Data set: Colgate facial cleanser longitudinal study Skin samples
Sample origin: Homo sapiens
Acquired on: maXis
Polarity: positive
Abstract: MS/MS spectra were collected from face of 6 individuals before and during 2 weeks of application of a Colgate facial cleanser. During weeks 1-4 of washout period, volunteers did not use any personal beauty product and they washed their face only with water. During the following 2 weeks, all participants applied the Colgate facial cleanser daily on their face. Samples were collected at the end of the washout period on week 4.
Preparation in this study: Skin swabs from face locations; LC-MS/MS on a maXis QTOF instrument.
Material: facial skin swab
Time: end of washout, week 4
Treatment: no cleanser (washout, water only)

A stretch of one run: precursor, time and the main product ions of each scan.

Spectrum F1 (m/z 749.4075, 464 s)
Low: 239.0831	309.1353	343.3232	630.4651	647.4728	648.4763	649.4795	669.5187	670.5165	745.5047	747.5044
Mid: 629.4575	746.5133
Top: 749.4100

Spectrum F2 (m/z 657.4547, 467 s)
Low: 95.0833	125.0212	125.1374	139.1154	209.0728	224.0462	227.1994	261.0297	263.1486	277.1781	290.8257	309.1803	335.1571	337.1880	340.2723	343.1727	371.2265	378.2400	407.2410	417.3160	488.3175	619.4330	620.4438	655.4186	655.4704
Mid: 339.2911	355.1932
Top: 657.4520

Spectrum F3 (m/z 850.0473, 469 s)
Low: 121.0628	232.9162	246.9170	282.1853	299.9263	317.9344	319.1162	320.9301	359.1843	387.2816	447.3083	471.2316	481.2986	807.4675	848.5222
Mid: 193.1197	439.3446	451.9557	465.3162	467.3364	563.9938	675.9916	694.4438	810.0070	847.5399
High: 808.9984	850.0545
Top: 808.0002

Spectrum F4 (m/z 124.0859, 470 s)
Mid: 97.1027
Top: 124.0862

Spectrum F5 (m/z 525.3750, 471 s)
Mid: 93.0739	111.1140	133.0869	135.1148	167.0647	177.1232	186.1068	191.1804	238.2291	245.1181	255.0948	260.2465	265.2447	279.0885	287.1535	298.3160	339.1404	386.0887	414.2974	423.2818	463.1863	469.3320	480.3766	492.4230	507.4233	522.5876
Top: 523.3599	525.3777

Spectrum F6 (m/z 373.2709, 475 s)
Low: 283.2510
Mid: 133.0846	149.0619	175.0687	197.0812	199.0921	229.1056	298.1091	315.1316	337.2380	337.2718	339.2332	339.3307	342.3147	357.3029	371.1651	371.2213	371.2726
High: 274.2573	336.8694
Top: 373.2689

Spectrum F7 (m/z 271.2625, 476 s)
Low: 98.9923	187.1656	197.0820
Mid: 95.0887	95.1008	103.0799	137.0528	179.1346	191.1635	212.2106	253.2148	255.1547
Top: 271.2657

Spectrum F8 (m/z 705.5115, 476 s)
Low: 91.0637	101.0625	166.0595	184.0770	197.0836	207.1010	225.1045	263.1189	285.1644	305.1428	331.1554	338.1293	345.2987	347.1827	349.2720	351.2238	353.2586	363.1714	379.3103	402.2301	405.2484	505.2990	535.4752	621.4640	702.4911	702.5375	703.4676
Top: 705.5106

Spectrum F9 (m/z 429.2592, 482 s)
Mid: 93.0660	107.0907	109.1058	118.0866	123.0399	123.9664	180.0583	180.1066	199.0977	230.2021	253.1432	275.2689	287.1815	296.1520	312.2972	323.2697	385.1684	385.2313	385.3564	386.2365	411.2380	427.1983
High: 101.0684	223.0979	413.3394	427.2402
Top: 427.3422	429.2646

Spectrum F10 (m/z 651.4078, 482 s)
Mid: 101.0989	118.0961	157.1225	169.0837	173.1299	176.1390	233.1834	239.1280	240.2303	277.2067	289.2534	323.2828	324.2837	349.2464	419.3412	435.3524	437.3172	451.3538	592.4418	630.5264	634.4792
High: 117.0912	175.1305	279.1198	337.1079	649.4144	649.4828
Top: 651.4157

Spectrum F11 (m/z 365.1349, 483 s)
Low: 206.8911
Mid: 187.1537	221.1102	230.9803	233.1160	257.9386	297.2563	303.2501	306.1280	307.1447	349.1811	363.1435	363.1739	363.3280
High: 149.0226
Top: 363.2812	365.1391

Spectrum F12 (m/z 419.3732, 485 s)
Mid: 89.0583	100.1223	133.0869	151.0788	177.1122	221.1127	255.0808	265.2626	315.1962	332.3360	338.3630	357.2030	374.3287	399.3268	415.3485	417.1705	417.2960
High: 108.0714	171.1355	193.0885	219.1762	285.2828	313.3036	323.1851	361.2629
Top: 195.1231

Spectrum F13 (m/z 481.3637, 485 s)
Mid: 102.0704	109.0612	109.1010	139.1106	159.1135	166.0857	181.0883	195.0652	215.1221	226.2152	227.0286	235.0913	237.1080	239.1653	246.9206	251.1681	261.2151	279.0620	291.2098	305.2606	313.2186	419.3239	478.3526	479.2743
High: 115.1142	220.2023
Top: 479.3560	481.3569

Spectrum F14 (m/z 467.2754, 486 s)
Mid: 107.0840	110.1025	123.0462	123.1132	124.0858	149.1354	164.0659	176.1112	181.1236	182.1172	184.0934	187.1477	189.1641	209.1076	210.1417	214.1440	268.0615	280.1190	281.2575	379.1706	402.2302	411.2113	412.2362	420.4301	429.3540	465.3831
High: 465.3312
Top: 467.2755

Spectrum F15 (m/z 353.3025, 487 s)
Low: 349.3082
Mid: 176.9704	210.1926	237.1033	237.2175	249.1576	251.1971	255.1064	293.1318	308.2725	309.2661	313.2988	331.3053	335.2960	336.3289
High: 307.2654	351.2199
Top: 353.2975

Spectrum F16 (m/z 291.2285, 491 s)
High: 267.0596
Top: 111.0731	175.1424	204.0419	216.8683	226.1158

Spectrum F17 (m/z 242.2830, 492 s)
Low: 109.1030
Top: 242.2802

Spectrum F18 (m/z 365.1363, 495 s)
Low: 97.1019	223.0933	329.2408	349.1934	363.2424
Mid: 105.0719	123.0850	135.0146	135.0845	175.1562	179.1833	206.1626	211.0218	217.1549	263.1385	281.0034	305.1434	323.1111	323.2898	363.1470	363.3010
Top: 365.1388

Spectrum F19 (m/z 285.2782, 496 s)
Low: 199.1609	266.1570
Mid: 100.0808	103.0758	109.0978	115.0794	117.0882	143.1414	151.0746	171.1711	207.2102	209.1598	215.1892	219.1891	227.2023	240.2332	242.2799	265.2431	267.1998	283.2882
Top: 285.2748

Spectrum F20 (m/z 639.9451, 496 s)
High: 133.0840	198.0857	243.1625	279.1129	281.1406	281.2000	309.2321	311.1999	330.1533	337.1057	347.2631	363.2775	636.4977
Top: 89.0564	103.0715	132.0959	177.1080	208.8914	221.1303	258.2454	259.1667	293.1378	317.1988	337.3092	442.2439	502.3530	637.4086	638.1482

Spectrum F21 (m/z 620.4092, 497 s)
Mid: 109.0731	111.1150	177.1119	207.9561	212.9121	221.1419	227.9249	229.9153	231.1710	243.9384	247.9294	255.2308	265.1628	274.9341	289.9528	307.9693	331.9515	337.3113	454.3437	455.9926	475.9927	540.0078	558.0151	617.4244
High: 269.9333	290.9250	618.4346
Top: 620.4087

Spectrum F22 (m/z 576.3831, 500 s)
High: 125.0929	137.0934	177.0772	210.1067	249.1411	283.1683	291.1938	307.2820	328.2055	333.1848	339.1343	365.2475	377.2148	417.2554	421.2401	427.3200	429.2751	469.3889	520.4302	543.4881	559.4003	560.4730	569.3290	574.3964
Top: 155.1789	573.4078	574.4373	576.3820

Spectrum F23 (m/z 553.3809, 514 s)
High: 91.0553	115.1089	125.0625	177.0882	181.0732	187.1433	195.0978	221.1173	261.2363	262.1494	281.2697	286.3057	299.2982	301.0671	301.2045	323.2827	324.2907	370.2617	399.3060	466.2589	535.4141	541.5016	550.3841	550.6288	551.6347
Top: 551.2914	551.3911	553.3843

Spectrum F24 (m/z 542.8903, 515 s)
Mid: 81.0304	82.0323	115.1114	127.0721	175.1282	177.1434	191.1119	231.1979	233.1762	235.1921	237.1465	243.2353	253.2211	258.1694	296.1130	371.2455	404.1810	406.8391	412.2747	427.2995	430.2926	481.3721	485.3321	540.3798
High: 117.0928	255.1567	272.2660
Top: 173.1542

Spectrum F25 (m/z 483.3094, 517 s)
Low: 95.0831	107.0812	125.0143	165.0899	173.1258	193.1136	226.2115	229.1780	232.1857	237.1403	247.0913	277.1385	279.1556	283.1031	339.1050	343.1350	359.2625	377.3097	397.3322	465.3835	481.3375	481.3694
Mid: 99.0831	111.0775	183.1364	235.1404	481.4021
Top: 483.3065

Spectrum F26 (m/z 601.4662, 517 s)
Mid: 242.2746	271.1210	283.2832	375.3257	444.2580	581.4460	586.3766	598.4442
High: 95.0896	132.1037	175.0160	178.0831	233.1400	256.9985	269.1536	295.1479	297.0373	311.1769	335.1511	347.1557	377.2039	379.2962	458.3329	598.5210	599.2958
Top: 599.4241	599.4804	601.4748

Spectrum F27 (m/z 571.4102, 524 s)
Low: 313.1949	317.1754	427.3065
Mid: 101.0982	115.0739	116.1136	174.1559	185.1329	289.2450	291.2201	311.2239	347.2745	387.2691	429.2783	430.2898	445.3103	486.3481	543.4018	552.5041	569.4083	569.4335
High: 81.0312	117.0909	175.1315	231.1945	233.1747
Top: 115.1114	173.1528

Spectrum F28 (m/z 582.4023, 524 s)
Low: 101.0926	115.1110	155.1048	161.1369	200.1278	214.1553	222.1368	232.1934	251.1219	263.2527	277.1940	281.2665	299.2627	307.2015	321.2345	403.3984	426.2956	427.2939	432.2712	448.2755	548.4768	579.4043	580.4397	580.5038
Mid: 117.0924	173.1531	231.1972
Top: 582.3978

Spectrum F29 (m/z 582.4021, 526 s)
High: 77.0572	165.1541	185.1322	204.1397	205.1309	214.1561	229.1277	231.1756	241.0000	252.2013	253.1175	267.1570	269.1228	271.1477	277.1785	315.2999	337.1123	367.2386	406.3786	413.2813	510.2666	549.4337	565.5025	579.3513	579.4159	579.4818	580.3997
Top: 173.1534

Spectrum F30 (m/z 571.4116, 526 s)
Mid: 102.0967	123.1153	133.0825	144.1086	174.1553	175.1319	175.1582	181.0823	185.1347	189.1437	243.1850	249.1522	273.2158	289.2334	299.2175	311.2116	313.2350	367.2641	445.3167	487.3224	569.3823
High: 81.0298	231.1904	233.1716	317.1734
Top: 115.1110	117.0879	173.1523

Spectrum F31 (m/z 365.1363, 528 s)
Low: 123.0412	123.0824	137.0537	152.1143	183.0292	191.0651	227.1772	237.0981	249.1097	249.1461	252.1322	305.1671	361.0367	363.2406
Top: 365.1344

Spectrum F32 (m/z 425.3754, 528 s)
High: 204.1901	225.1741	228.2087	261.2662	273.0247	360.3279	365.1357	369.3145	383.3477	423.1956	423.3424
Top: 161.1339	166.1228	180.1200	188.1620	203.1841	221.1170	231.2187	237.1111	239.0888	241.1974	252.1834	256.0744	273.2404	309.1587	339.3106	384.7556	405.3518

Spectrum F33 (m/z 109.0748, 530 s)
Mid: 109.0981
Top: 109.0770

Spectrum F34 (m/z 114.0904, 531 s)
Mid: 95.0591
Top: 114.0913

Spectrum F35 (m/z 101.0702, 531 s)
Mid: 100.0590	100.0774	100.9529
High: 100.1140
Top: 101.0706

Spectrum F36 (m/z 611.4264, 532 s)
Low: 147.1184	161.1445	174.1543	214.1517	232.1363	268.1261	271.0783	274.1846	279.2022	297.0791	301.7161	307.2674	313.1866	321.1517	323.1445	325.1728	447.2884	466.3680	601.4224	608.1013	608.9534
Mid: 115.1118	173.1526	175.1341	215.1672	329.1438
High: 609.4443
Top: 611.4240

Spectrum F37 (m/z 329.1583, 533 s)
Low: 269.2069	295.3342
Mid: 95.0857	131.0682	133.1030	169.0860	183.0628	203.1135	212.1414	221.1487	242.1061	245.1220	252.1327	271.1080	283.1484	284.1554	293.1702	327.1781	327.2913
Top: 329.1578

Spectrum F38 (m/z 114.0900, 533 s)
Low: 113.0665
Mid: 114.1491
Top: 114.0899

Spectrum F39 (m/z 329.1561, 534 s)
Mid: 139.1080	179.1082	183.1013	197.0733	230.2487	238.1401	255.1159	259.1654	269.1659	277.1826	282.8220	291.0634	327.1868
High: 183.0614	185.0996
Top: 329.1578

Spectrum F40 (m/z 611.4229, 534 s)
Low: 115.1133	116.1143	117.0871	174.1562	175.1306	186.1274	214.1509	231.1897	233.1812	243.1486	243.1744	272.1985	272.7000	279.1242	285.0181	301.2133	369.2607	371.2430	412.3659	445.3167	562.3890	608.5024	608.9429	609.4396	609.4771
Mid: 173.1529
Top: 611.4227

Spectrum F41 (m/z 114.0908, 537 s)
Mid: 113.0673	114.0320	114.0555
Top: 114.0907

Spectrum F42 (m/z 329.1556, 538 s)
Low: 327.1659
Mid: 139.0650	169.0796	213.1113	227.1995	239.1170	255.1213	267.1454	269.2446	312.0990	327.1290
High: 239.0921
Top: 329.1555

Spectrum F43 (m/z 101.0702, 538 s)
Mid: 97.9092
Top: 101.0686

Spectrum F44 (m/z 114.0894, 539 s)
Mid: 97.0647
Top: 114.0908

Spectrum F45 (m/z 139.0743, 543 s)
Low: 130.6926
Top: 139.0768

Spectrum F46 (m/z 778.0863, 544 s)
Mid: 87.0422	88.0449	101.0944	164.1603	174.1261	203.1264	225.9239	227.2007	228.9100	233.1647	235.1362	261.1666	265.0065	308.9536	316.2157	317.9289	324.1897	329.1599	337.9410	359.2038	449.3854	449.9607	541.9575	561.9675
High: 694.9904	736.0297	778.0756
Top: 693.9933

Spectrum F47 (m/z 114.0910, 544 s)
Mid: 96.0784
Top: 114.0921

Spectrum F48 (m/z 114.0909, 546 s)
Mid: 114.0548
Top: 114.0934

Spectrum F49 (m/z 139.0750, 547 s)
Mid: 97.0642
Top: 139.0768

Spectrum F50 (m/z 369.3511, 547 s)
Mid: 83.0886	97.0613	110.1062	119.0820	127.0751	137.1288	139.0737	145.1038	239.1262	273.2543	285.0077	293.1307	299.0660	331.2216	350.2767
High: 124.0873	135.1140	147.1149	161.1274	175.1479	179.1171	179.1789	189.1701	235.1334	259.2432	303.0196	355.0718
Top: 369.3545

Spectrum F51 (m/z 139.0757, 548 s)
Low: 138.0811
High: 138.1029
Top: 139.0736
